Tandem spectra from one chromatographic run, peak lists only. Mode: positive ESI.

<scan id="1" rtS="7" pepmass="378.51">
<mz>296.68 317.96 331.12 332.15 333.04 334.12 335.18 347.06 347.96 359.05 360.08 361.04 362.07 368.20 368.75 369.46 370.38 371.19</mz>
<intensity>87 129 93 80 143 147 74 129 82 519 1000 456 151 154 151 136 94 84</intensity>
</scan>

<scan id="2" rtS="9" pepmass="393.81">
<mz>119.94 245.90 277.08 311.66 312.21 312.99 322.04 329.17 332.87 348.22 349.13 357.94 362.76 375.00 376.06 383.94 384.60 385.14</mz>
<intensity>509 180 745 179 226 216 184 185 220 193 169 165 353 1000 882 378 253 335</intensity>
</scan>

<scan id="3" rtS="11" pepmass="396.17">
<mz>119.99 234.14 252.96 277.03 315.09 335.28 336.06 336.92 351.28 352.00 355.27 358.63 365.79 367.26 377.25 378.10 379.09 387.92</mz>
<intensity>150 155 94 753 120 102 151 256 220 100 141 120 148 122 675 1000 764 244</intensity>
</scan>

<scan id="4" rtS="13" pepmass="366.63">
<mz>203.01 204.00 204.90 285.05 286.09 296.64 305.91 306.96 322.73 336.60 343.82 345.36 348.22 349.14</mz>
<intensity>958 1000 203 127 59 49 168 111 50 168 48 59 468 215</intensity>
</scan>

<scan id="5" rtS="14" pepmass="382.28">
<mz>300.00 309.81 320.15 320.84 321.60 335.91 337.00 337.86 355.09 359.06 362.86 363.41 364.08 365.11 365.98 371.99 372.66 373.19</mz>
<intensity>156 284 151 527 169 149 207 553 1000 160 408 198 585 826 239 176 227 161</intensity>
</scan>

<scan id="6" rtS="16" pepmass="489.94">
<mz>356.13 359.14 360.05 398.13 399.23 408.59 409.41 416.17 417.18 427.18 436.96 445.04 454.32 471.11 472.00 473.18 474.12</mz>
<intensity>17 14 14 16 17 14 17 207 33 51 16 13 15 113 1000 265 98</intensity>
</scan>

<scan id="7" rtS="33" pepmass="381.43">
<mz>202.98 205.03 218.92 237.11 251.02 252.95 260.80 265.17 283.23 307.99 313.86 320.86 335.97 337.20 338.09 362.09 363.10 364.00</mz>
<intensity>146 464 180 160 579 260 180 211 155 152 135 252 395 308 253 401 1000 868</intensity>
</scan>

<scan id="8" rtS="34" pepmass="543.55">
<mz>363.08 380.13 381.01 382.19 396.16 397.01 427.21 458.98 468.88 470.17 483.11 484.03 498.14 499.10 524.13 525.15 526.14 527.15</mz>
<intensity>331 168 756 142 265 125 179 137 187 440 194 128 150 121 581 1000 561 295</intensity>
</scan>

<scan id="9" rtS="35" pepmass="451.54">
<mz>258.03 273.95 275.15 321.10 322.24 388.08 406.12 415.15 416.13 432.16 433.14 434.10 435.12</mz>
<intensity>26 13 40 94 20 18 18 24 44 37 796 1000 132</intensity>
</scan>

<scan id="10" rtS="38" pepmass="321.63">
<mz>175.95 176.99 191.92 193.92 194.95 205.86 248.02 258.03 259.03 261.04 275.02 276.04 292.06 303.11 304.07 305.06 311.99 312.63</mz>
<intensity>52 29 58 314 88 15 23 131 22 16 626 107 18 1000 268 19 451 150</intensity>
</scan>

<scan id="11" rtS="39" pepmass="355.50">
<mz>225.96 239.10 264.43 265.01 266.02 266.94 267.93 268.98 273.55 284.87 285.86 310.09 311.23 336.20 337.02 338.18 339.03 339.95</mz>
<intensity>43 40 42 66 26 876 231 64 121 1000 322 54 33 86 243 255 126 30</intensity>
</scan>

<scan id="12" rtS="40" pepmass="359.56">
<mz>229.00 229.92 232.01 242.98 249.85 260.03 274.75 298.03 299.03 312.90 313.97 314.98 340.33 341.20 342.04 343.05</mz>
<intensity>17 12 11 15 17 16 18 75 14 11 1000 150 34 57 197 36</intensity>
</scan>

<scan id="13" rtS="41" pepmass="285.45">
<mz>155.87 170.93 194.94 208.02 224.13 225.14 226.13 227.10 239.03 240.10 241.01 242.12 256.06 257.04 266.08 267.04 268.09 268.96</mz>
<intensity>98 279 245 105 99 158 125 107 232 213 214 129 610 316 277 883 968 1000</intensity>
</scan>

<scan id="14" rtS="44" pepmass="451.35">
<mz>193.99 258.02 274.00 275.09 276.05 321.10 322.15 360.11 388.14 398.14 405.00 406.16 415.16 416.10 432.18 433.16 434.12 435.10</mz>
<intensity>11 23 12 46 12 95 18 13 18 11 13 15 29 39 38 812 1000 142</intensity>
</scan>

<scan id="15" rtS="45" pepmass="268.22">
<mz>164.78 165.79 169.87 180.87 181.91 208.79 209.80 221.04 223.04 223.93 224.93 249.01 249.99 250.97 251.96 252.89 253.82 254.86</mz>
<intensity>1000 59 13 163 13 323 26 14 17 450 50 53 93 86 25 128 14 21</intensity>
</scan>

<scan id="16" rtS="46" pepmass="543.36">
<mz>363.01 380.03 381.02 382.12 396.24 427.15 439.95 455.97 456.97 470.09 483.10 483.97 498.01 499.01 524.20 525.12 526.10 527.20</mz>
<intensity>324 162 696 180 341 193 199 421 213 379 296 577 236 526 830 1000 827 258</intensity>
</scan>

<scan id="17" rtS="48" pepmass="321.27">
<mz>175.98 176.99 189.90 191.05 191.99 193.99 194.94 248.06 258.07 261.09 275.07 276.05 292.15 302.20 303.07 304.06 311.99 312.57</mz>
<intensity>48 29 18 161 55 299 67 19 121 25 586 64 23 57 1000 198 519 117</intensity>
</scan>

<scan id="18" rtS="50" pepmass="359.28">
<mz>228.95 232.06 243.05 249.83 259.96 268.93 269.94 274.85 286.86 287.81 298.03 299.03 314.02 315.02 340.16 341.11 342.04 342.99</mz>
<intensity>53 15 21 18 19 22 31 15 22 32 57 21 1000 147 62 56 233 34</intensity>
</scan>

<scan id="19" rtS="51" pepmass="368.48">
<mz>203.00 203.95 204.91 206.01 253.11 269.14 278.04 297.18 307.16 308.05 322.15 323.11 324.24 349.07 350.06 351.16 352.12 358.98</mz>
<intensity>605 286 1000 87 81 183 89 75 80 77 72 83 231 544 594 230 93 68</intensity>
</scan>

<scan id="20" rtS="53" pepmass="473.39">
<mz>297.11 343.09 359.08 382.14 383.18 384.13 398.04 400.14 401.18 411.17 412.21 428.09 429.09 438.20 454.17 455.16 456.10 457.10</mz>
<intensity>37 33 16 39 12 12 27 126 25 53 16 11 11 11 33 78 1000 209</intensity>
</scan>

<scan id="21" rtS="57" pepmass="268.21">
<mz>164.81 165.84 180.84 199.89 208.79 209.86 221.05 223.08 223.96 224.96 239.09 248.99 249.97 250.96 251.96 252.90 253.89 254.87</mz>
<intensity>1000 46 161 12 333 20 19 16 481 49 14 71 127 233 70 334 19 90</intensity>
</scan>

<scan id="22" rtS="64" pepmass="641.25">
<mz>321.02 365.30 392.97 435.05 436.12 453.04 453.99 621.45 622.96 623.99</mz>
<intensity>12 11 18 63 11 214 22 26 1000 105</intensity>
</scan>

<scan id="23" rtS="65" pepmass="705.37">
<mz>362.03 362.95 381.04 525.09 533.27 542.12 543.04 544.12 557.15 563.39 564.53 615.13 645.01 646.30 656.41 686.23 687.24 688.31</mz>
<intensity>230 342 128 425 737 133 809 190 144 360 208 173 428 172 190 1000 718 388</intensity>
</scan>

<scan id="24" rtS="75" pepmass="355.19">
<mz>264.06 264.94 266.97 267.96 268.93 269.95 273.07 273.84 284.80 285.84 309.07 336.08 337.06 338.14 338.99 340.01 345.07</mz>
<intensity>36 17 895 171 59 12 109 39 1000 211 12 19 22 14 78 20 12</intensity>
</scan>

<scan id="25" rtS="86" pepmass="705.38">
<mz>363.11 525.21 533.02 533.75 543.04 544.13 558.09 563.46 614.88 645.16 656.45 660.18 661.25 668.14 685.42 686.33 687.21 688.19</mz>
<intensity>304 334 449 310 1000 201 154 304 145 494 137 163 156 147 185 768 974 494</intensity>
</scan>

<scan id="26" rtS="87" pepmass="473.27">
<mz>297.08 310.15 343.08 359.08 382.14 383.10 384.12 398.09 400.12 401.14 411.18 428.11 429.17 438.13 454.14 455.16 456.12 457.09</mz>
<intensity>33 16 29 23 39 11 17 24 138 19 55 12 13 20 48 79 1000 183</intensity>
</scan>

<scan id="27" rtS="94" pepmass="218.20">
<mz>71.78 151.86 160.79 170.84 172.91 174.95 181.92 187.94 188.94 189.95 190.97 195.93 196.76 198.96 199.97 200.93 203.04 208.94</mz>
<intensity>139 666 1000 151 130 137 205 187 190 112 133 248 263 383 427 304 360 389</intensity>
</scan>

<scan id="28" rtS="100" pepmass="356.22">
<mz>265.02 266.97 267.99 268.97 269.93 274.01 284.84 285.81 286.84 309.17 311.26 327.08 337.03 338.02 338.98 340.01 341.07</mz>
<intensity>14 1000 212 132 13 38 988 254 107 20 20 10 32 32 86 33 12</intensity>
</scan>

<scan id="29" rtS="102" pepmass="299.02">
<mz>135.96 166.07 199.03 207.95 209.04 216.99 225.95 227.03 229.99 254.03 254.95 268.21 270.08 271.10 276.03 280.06 281.02 282.00</mz>
<intensity>67 28 122 28 31 31 30 29 75 36 32 54 1000 192 78 130 188 96</intensity>
</scan>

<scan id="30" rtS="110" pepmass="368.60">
<mz>202.93 204.05 204.93 206.01 253.20 269.07 278.01 281.03 298.44 308.10 308.97 323.23 324.18 341.08 349.18 350.11 351.14 358.42</mz>
<intensity>546 296 854 156 125 167 149 127 182 185 150 141 883 129 569 1000 760 148</intensity>
</scan>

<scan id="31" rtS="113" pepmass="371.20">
<mz>241.02 254.09 281.07 282.14 289.02 298.65 299.71 325.26 326.08 327.11 328.11 352.12 353.02 354.08 355.01 356.15 361.13 362.39</mz>
<intensity>93 53 20 31 62 21 33 34 38 20 25 105 106 73 1000 41 19 23</intensity>
</scan>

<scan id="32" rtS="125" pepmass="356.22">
<mz>266.93 267.90 269.03 269.95 273.99 284.87 285.88 286.94 311.79 337.02 338.04 339.08 341.02</mz>
<intensity>924 243 180 13 35 1000 264 174 18 22 34 107 18</intensity>
</scan>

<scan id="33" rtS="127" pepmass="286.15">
<mz>195.01 207.00 218.99 224.96 226.01 226.99 239.11 241.09 242.07 243.01 248.94 257.05 258.11 267.03 268.09 268.93 270.06 276.13</mz>
<intensity>36 30 53 64 28 39 48 30 20 26 20 117 21 200 135 1000 53 20</intensity>
</scan>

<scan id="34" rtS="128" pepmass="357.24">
<mz>267.00 267.99 268.97 269.97 270.96 284.34 284.87 285.85 286.86 287.87 312.04 313.98 328.08 338.11 339.09 340.15 341.04 341.94</mz>
<intensity>439 971 560 125 33 21 426 1000 588 78 12 13 12 52 55 176 62 16</intensity>
</scan>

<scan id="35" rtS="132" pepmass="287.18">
<mz>208.98 220.96 226.05 226.94 240.12 241.03 242.01 243.07 245.00 250.93 258.03 259.09 268.07 269.04 269.96 270.93 277.00 278.20</mz>
<intensity>48 44 33 128 34 34 48 33 32 31 91 42 196 339 830 1000 28 34</intensity>
</scan>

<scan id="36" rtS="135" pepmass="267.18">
<mz>164.84 180.87 181.95 206.97 207.99 208.82 221.03 223.01 223.93 238.11 239.03 248.04 248.99 250.00 250.91 251.92 252.90 253.94</mz>
<intensity>687 130 54 34 31 235 59 49 317 65 38 177 268 125 1000 270 299 81</intensity>
</scan>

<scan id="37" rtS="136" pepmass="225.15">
<mz>83.85 129.97 164.85 169.02 178.01 179.00 179.99 182.03 194.88 195.98 197.03 197.99 205.88 206.94 207.96 208.97 209.98 210.91</mz>
<intensity>108 125 206 140 167 137 134 140 104 139 500 115 1000 663 582 901 154 236</intensity>
</scan>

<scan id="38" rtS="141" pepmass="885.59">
<mz>542.08 543.11 658.06 662.39 679.18 680.25 712.79 737.99 739.00 836.37 837.46 838.51 854.44 855.42 856.43 866.26 867.29 868.33</mz>
<intensity>19 88 11 19 11 48 15 13 38 29 73 42 30 96 30 239 1000 385</intensity>
</scan>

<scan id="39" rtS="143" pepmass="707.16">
<mz>364.08 365.10 424.93 525.18 534.83 535.86 543.16 544.20 545.26 559.10 645.10 646.18 647.18 660.86 687.27 688.31 689.21 690.22</mz>
<intensity>44 1000 132 42 55 62 76 50 41 55 48 52 33 38 113 147 164 58</intensity>
</scan>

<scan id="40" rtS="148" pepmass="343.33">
<mz>213.01 214.07 234.10 262.08 270.05 282.04 283.09 297.11 298.08 299.06 315.01 316.01 324.08 325.06 326.05 327.00 328.01 333.97</mz>
<intensity>23 15 13 29 12 46 20 16 1000 170 17 14 37 136 198 143 22 17</intensity>
</scan>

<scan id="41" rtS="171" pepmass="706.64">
<mz>363.10 364.10 365.02 424.85 525.19 533.84 543.12 544.12 545.03 558.18 559.10 564.47 645.13 661.14 675.28 687.19 688.18 689.19</mz>
<intensity>229 183 433 613 498 205 1000 303 263 231 177 222 466 174 210 956 595 561</intensity>
</scan>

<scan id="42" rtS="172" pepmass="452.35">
<mz>193.88 258.16 275.06 321.10 322.06 404.92 406.03 407.00 415.09 416.13 417.08 432.68 433.18 434.10 435.11 436.11 442.13 442.91</mz>
<intensity>11 13 34 82 15 27 16 16 17 35 10 25 733 1000 214 38 13 17</intensity>
</scan>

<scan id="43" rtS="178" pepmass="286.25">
<mz>195.10 218.99 224.91 225.95 227.10 239.00 240.07 241.09 242.03 243.07 256.09 257.08 258.12 267.02 268.10 268.91 269.94</mz>
<intensity>15 12 18 12 16 18 12 19 14 15 11 77 21 85 103 1000 531</intensity>
</scan>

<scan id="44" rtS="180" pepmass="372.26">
<mz>241.05 242.08 254.07 255.18 283.13 300.47 313.15 327.09 328.12 329.14 343.16 353.04 354.13 355.02 356.00 357.11 362.30 363.57</mz>
<intensity>20 32 103 25 41 24 39 29 33 33 20 163 150 1000 322 30 34 27</intensity>
</scan>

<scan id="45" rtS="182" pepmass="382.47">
<mz>204.99 211.05 218.90 236.94 246.01 251.99 283.26 300.53 309.19 320.93 321.87 336.86 337.94 355.07 363.11 364.10 365.08 366.05</mz>
<intensity>68 100 56 88 66 69 64 65 86 67 72 75 121 1000 385 308 268 202</intensity>
</scan>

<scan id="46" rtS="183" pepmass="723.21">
<mz>380.16 381.07 441.01 501.02 551.31 575.19 576.23 632.16 663.25 676.07 676.89 678.30 679.07 687.01 692.45 704.16 705.17 706.30</mz>
<intensity>265 355 307 119 140 230 129 101 91 153 153 153 154 132 97 1000 829 261</intensity>
</scan>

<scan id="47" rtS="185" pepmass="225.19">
<mz>129.97 164.86 168.95 177.98 179.03 179.94 180.94 182.02 194.93 196.03 197.06 197.99 205.89 206.93 207.95 208.95 209.93 210.87</mz>
<intensity>69 74 93 79 83 71 63 97 58 72 337 70 441 433 383 1000 117 292</intensity>
</scan>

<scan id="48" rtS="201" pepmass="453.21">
<mz>275.14 276.16 278.11 321.09 322.09 323.13 339.16 367.03 393.04 407.09 410.17 416.24 417.17 434.17 435.14 436.13 437.23 444.05</mz>
<intensity>17 23 17 28 61 19 20 17 41 18 17 22 36 803 1000 214 35 17</intensity>
</scan>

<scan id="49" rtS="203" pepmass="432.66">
<mz>248.00 333.16 333.98 360.19 365.19 374.10 387.07 388.20 409.00 414.12 415.08 416.10 417.28 418.24 419.27 422.45 423.47 424.51</mz>
<intensity>65 94 61 143 155 221 79 133 68 214 442 296 666 1000 107 849 592 60</intensity>
</scan>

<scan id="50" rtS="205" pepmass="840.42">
<mz>280.25 298.18 299.24 309.12 311.28 355.20 383.07 414.06 415.13 439.19 456.99 471.13 542.18 660.15 811.44 821.33 822.41 823.45</mz>
<intensity>54 505 37 35 39 74 349 1000 91 97 239 72 123 50 46 652 180 36</intensity>
</scan>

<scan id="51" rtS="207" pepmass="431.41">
<mz>245.99 311.26 317.18 318.23 333.11 343.16 359.40 408.24 409.16 412.11 413.16 414.05 416.28 417.26 418.09 421.74 422.32 423.04</mz>
<intensity>87 125 63 107 152 73 64 96 85 196 313 424 98 990 952 63 1000 642</intensity>
</scan>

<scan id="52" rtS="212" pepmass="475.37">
<mz>228.99 247.02 328.10 342.14 344.18 383.22 386.23 400.12 401.10 402.09 412.16 413.17 416.03 429.08 439.10 456.12 457.07 458.08</mz>
<intensity>28 72 53 168 24 28 27 37 184 104 117 83 33 25 23 162 1000 242</intensity>
</scan>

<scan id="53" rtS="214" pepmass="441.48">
<mz>315.11 325.13 343.09 350.62 352.08 381.08 396.14 397.16 398.15 412.09 422.14 423.12 424.14 425.15 426.23 427.07 431.40 432.35</mz>
<intensity>212 119 408 123 352 168 201 157 131 127 623 1000 555 167 480 202 728 246</intensity>
</scan>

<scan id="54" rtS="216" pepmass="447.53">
<mz>165.95 222.04 261.87 314.07 322.10 324.15 328.10 340.06 341.08 342.11 428.16 429.17 430.07 431.02 432.17 432.83 437.37 438.34</mz>
<intensity>318 379 347 145 289 122 285 234 190 1000 496 595 916 344 224 126 333 332</intensity>
</scan>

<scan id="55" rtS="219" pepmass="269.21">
<mz>164.83 165.87 166.84 180.87 208.77 209.88 210.98 215.00 223.98 224.98 226.03 250.03 251.04 251.97 252.99 253.95 254.91 255.84</mz>
<intensity>1000 85 60 209 358 48 92 27 483 69 54 103 108 115 459 127 61 37</intensity>
</scan>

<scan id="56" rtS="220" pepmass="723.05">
<mz>381.13 441.00 500.95 517.14 518.87 533.14 610.03 633.37 639.16 650.13 651.28 676.32 678.16 679.09 680.16 704.10 705.16 706.23</mz>
<intensity>831 203 140 146 109 101 166 231 112 127 130 110 199 192 257 702 807 1000</intensity>
</scan>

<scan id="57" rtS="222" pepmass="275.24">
<mz>122.84 155.99 156.99 157.90 190.78 193.99 206.87 214.96 217.01 226.93 247.19 248.15 256.06 257.06 258.01 258.92 259.95 260.85</mz>
<intensity>64 81 90 228 177 149 130 54 36 38 101 58 70 282 1000 253 57 193</intensity>
</scan>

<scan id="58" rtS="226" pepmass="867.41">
<mz>523.98 525.00 687.28 705.20 719.10 720.11 807.08 817.43 818.43 819.59 820.46 830.34 837.41 838.49 847.29 848.29 849.28 850.28</mz>
<intensity>95 114 101 307 150 97 234 273 368 107 95 148 76 133 179 1000 485 125</intensity>
</scan>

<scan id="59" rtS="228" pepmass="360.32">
<mz>229.13 243.11 259.99 269.07 271.08 288.88 298.12 299.10 300.14 313.98 315.02 316.09 319.14 324.94 341.17 342.05 343.03 344.05</mz>
<intensity>53 76 72 44 88 100 85 41 48 1000 227 160 57 330 235 459 236 303</intensity>
</scan>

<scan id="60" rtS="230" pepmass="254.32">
<mz>189.00 194.07 195.04 196.10 197.80 210.04 211.00 212.09 224.97 225.99 231.95 235.12 236.05 237.05 238.04 244.52 245.09 245.94</mz>
<intensity>38 726 1000 117 41 40 44 77 62 64 59 75 163 935 152 85 71 479</intensity>
</scan>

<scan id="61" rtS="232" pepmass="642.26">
<mz>435.09 436.15 453.00 454.06 622.37 622.96 624.00 625.07</mz>
<intensity>92 16 177 34 27 1000 231 47</intensity>
</scan>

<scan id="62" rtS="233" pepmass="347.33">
<mz>135.99 184.91 186.08 227.10 229.02 232.13 245.13 256.94 286.80 289.00 301.16 303.21 317.15 328.13 329.07 330.03 331.09 337.38</mz>
<intensity>248 1000 88 201 521 88 92 120 291 119 203 116 180 417 812 697 137 161</intensity>
</scan>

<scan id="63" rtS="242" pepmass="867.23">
<mz>524.26 525.24 685.23 686.24 687.26 694.89 705.19 719.13 807.30 817.33 818.32 836.45 837.45 838.46 847.34 848.34 849.34 850.52</mz>
<intensity>96 146 94 89 244 129 356 99 219 623 354 87 213 160 934 1000 552 176</intensity>
</scan>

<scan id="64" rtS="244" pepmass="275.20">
<mz>146.99 155.97 156.93 157.92 190.83 193.94 206.88 214.95 226.08 226.85 230.13 247.05 248.13 256.00 257.04 258.02 259.08 261.01</mz>
<intensity>31 29 31 54 55 195 33 61 26 72 28 106 43 73 304 1000 110 27</intensity>
</scan>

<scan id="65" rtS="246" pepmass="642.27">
<mz>345.04 435.07 453.04 454.06 622.36 623.02 624.00 625.09</mz>
<intensity>11 58 174 37 18 1000 242 46</intensity>
</scan>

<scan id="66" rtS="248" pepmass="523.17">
<mz>247.17 277.17 351.07 353.04 374.08 375.16 376.17 390.15 434.15 462.99 464.04 478.01 479.02 486.22 487.16 504.16 505.19 506.26</mz>
<intensity>158 143 122 254 1000 258 399 467 112 137 245 193 251 148 122 896 946 282</intensity>
</scan>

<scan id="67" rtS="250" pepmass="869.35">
<mz>414.13 526.00 527.14 641.16 682.23 688.18 696.81 706.27 721.12 723.04 808.22 819.48 821.49 839.38 849.37 850.35 851.40 852.45</mz>
<intensity>102 125 800 89 160 97 139 117 68 96 140 103 127 188 259 330 1000 276</intensity>
</scan>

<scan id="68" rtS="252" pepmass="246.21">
<mz>117.89 147.91 179.88 184.88 188.79 198.97 199.97 200.90 201.99 202.95 217.02 226.99 227.97 228.95 230.03 231.00 236.36 237.03</mz>
<intensity>911 260 350 266 743 344 195 704 733 286 668 939 741 1000 304 431 831 206</intensity>
</scan>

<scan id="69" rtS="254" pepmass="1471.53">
<mz>623.14 641.06 642.19 1217.40 1219.05 1237.31 1276.87 1298.50 1308.31 1309.13 1348.04 1357.32 1396.28 1397.40 1408.87 1409.45 1420.14 1442.33</mz>
<intensity>274 1000 172 109 102 89 86 113 80 96 92 93 169 130 90 173 87 89</intensity>
</scan>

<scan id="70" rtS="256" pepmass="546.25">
<mz>383.07 398.19 399.13 412.34 417.14 432.27 457.11 458.04 471.14 485.98 487.04 501.11 502.19 510.45 527.06 528.21 528.78 529.37</mz>
<intensity>70 78 86 59 59 73 87 136 60 183 93 120 78 104 367 1000 223 309</intensity>
</scan>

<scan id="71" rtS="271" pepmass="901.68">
<mz>451.30 558.21 559.02 641.23 730.14 755.16 853.31 854.34 855.81 865.19 870.36 871.28 872.37 878.32 881.39 882.32 883.34 884.35</mz>
<intensity>20 17 21 35 20 27 112 53 19 30 50 183 69 28 25 418 1000 343</intensity>
</scan>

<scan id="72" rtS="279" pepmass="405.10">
<mz>242.97 275.06 284.34 284.87 293.87 315.01 323.09 323.86 326.82 344.76 360.24 361.18 386.14 387.15 388.18 395.11 395.72 396.28</mz>
<intensity>24 27 40 1000 27 36 23 66 56 330 24 31 138 135 86 31 21 22</intensity>
</scan>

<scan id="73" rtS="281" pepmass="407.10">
<mz>244.93 284.97 285.94 286.88 295.76 317.02 324.94 325.78 328.88 345.85 346.92 376.22 377.13 388.07 389.14 390.19 397.27 398.09</mz>
<intensity>78 70 134 1000 55 83 133 170 78 140 410 83 54 302 288 224 47 85</intensity>
</scan>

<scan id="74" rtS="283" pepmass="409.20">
<mz>119.93 236.99 237.61 277.08 278.15 287.85 288.85 318.94 326.85 347.84 348.90 355.24 390.05 391.04 392.12 399.31 400.14 401.31</mz>
<intensity>174 183 135 283 73 208 1000 77 117 162 385 72 617 461 235 169 87 77</intensity>
</scan>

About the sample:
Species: Streptomyces sp. DSM 5940
Acquired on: LTQ FT
Study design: A survey of about 40 microbial strains from around the world, each sampled directly from the culture by real-time flow-probe mass spectrometry. The runs differ mainly by species and strain, with no treatment design.
Sample: material: microbial culture; method: flow-probe liquid microjunction sampling, LTQ FT, MS1
Project: 40 Microbial Strains Worldwide Real-Time Metabolomics Using Flow-Probe Raw Thermo Files
MassIVE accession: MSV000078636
